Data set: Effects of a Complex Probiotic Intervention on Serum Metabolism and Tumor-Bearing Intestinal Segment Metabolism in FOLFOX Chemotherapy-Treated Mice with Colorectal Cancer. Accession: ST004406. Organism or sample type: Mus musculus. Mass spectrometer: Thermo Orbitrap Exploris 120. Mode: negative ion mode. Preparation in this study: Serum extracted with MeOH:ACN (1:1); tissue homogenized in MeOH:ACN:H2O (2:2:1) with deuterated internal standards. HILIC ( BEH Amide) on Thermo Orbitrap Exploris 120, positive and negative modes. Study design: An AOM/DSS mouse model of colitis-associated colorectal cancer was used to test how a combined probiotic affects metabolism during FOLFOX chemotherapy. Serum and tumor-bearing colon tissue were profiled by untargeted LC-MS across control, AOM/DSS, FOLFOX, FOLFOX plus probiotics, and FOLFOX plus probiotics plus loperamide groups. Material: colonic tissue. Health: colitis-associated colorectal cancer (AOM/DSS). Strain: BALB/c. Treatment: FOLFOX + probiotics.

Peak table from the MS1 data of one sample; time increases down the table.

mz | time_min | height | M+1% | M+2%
423.250 | 0.46 | 3.3e5 | - | -
185.012 | 0.46 | 2.7e5 | - | -
373.251 | 0.46 | 2.5e5 | - | -
176.983 | 0.46 | 2.0e5 | - | -
166.014 | 0.46 | 1.8e5 | - | -
163.061 | 0.46 | 1.5e5 | - | -
409.108 | 0.46 | 1.4e5 | - | -
166.983 | 0.46 | 9.6e4 | - | -
220.943 | 0.46 | 9.2e4 | - | -
792.517 | 0.46 | 9.2e4 | - | -
122.022 | 0.46 | 8.5e4 | - | -
155.946 | 0.46 | 8.4e4 | - | -
121.040 | 0.47 | 6.5e5 | - | -
267.945 | 0.47 | 6.1e5 | - | -
269.943 | 0.47 | 6.0e5 | - | -
101.980 | 0.47 | 4.4e5 | - | -
165.894 | 0.47 | 3.3e5 | - | -
134.894 | 0.47 | 2.7e5 | - | -
137.996 | 0.47 | 1.2e5 | - | -
161.913 | 0.47 | 1.2e5 | - | -
174.992 | 0.47 | 1.0e5 | - | -
144.957 | 0.47 | 9.3e4 | - | -
716.492 | 0.47 | 9.2e4 | - | -
136.891 | 0.47 | 9.0e4 | - | -
245.042 | 0.47 | 8.6e4 | - | -
558.354 | 0.47 | 8.1e4 | - | -
183.015 | 0.47 | 8.0e4 | - | -
174.954 | 0.47 | 7.2e4 | - | -
474.260 | 0.48 | 6.3e5 | - | -
333.110 | 0.48 | 2.9e5 | - | -
360.128 | 0.48 | 2.9e5 | - | -
265.180 | 0.48 | 2.2e5 | - | -
254.960 | 0.48 | 1.6e5 | - | -
255.079 | 0.48 | 1.5e5 | - | -
117.954 | 0.48 | 1.4e5 | - | -
379.136 | 0.48 | 1.3e5 | - | -
174.023 | 0.48 | 1.2e5 | - | -
84.951 | 0.48 | 1.2e5 | - | -
520.244 | 0.48 | 1.0e5 | - | -
245.894 | 0.48 | 9.4e4 | - | -
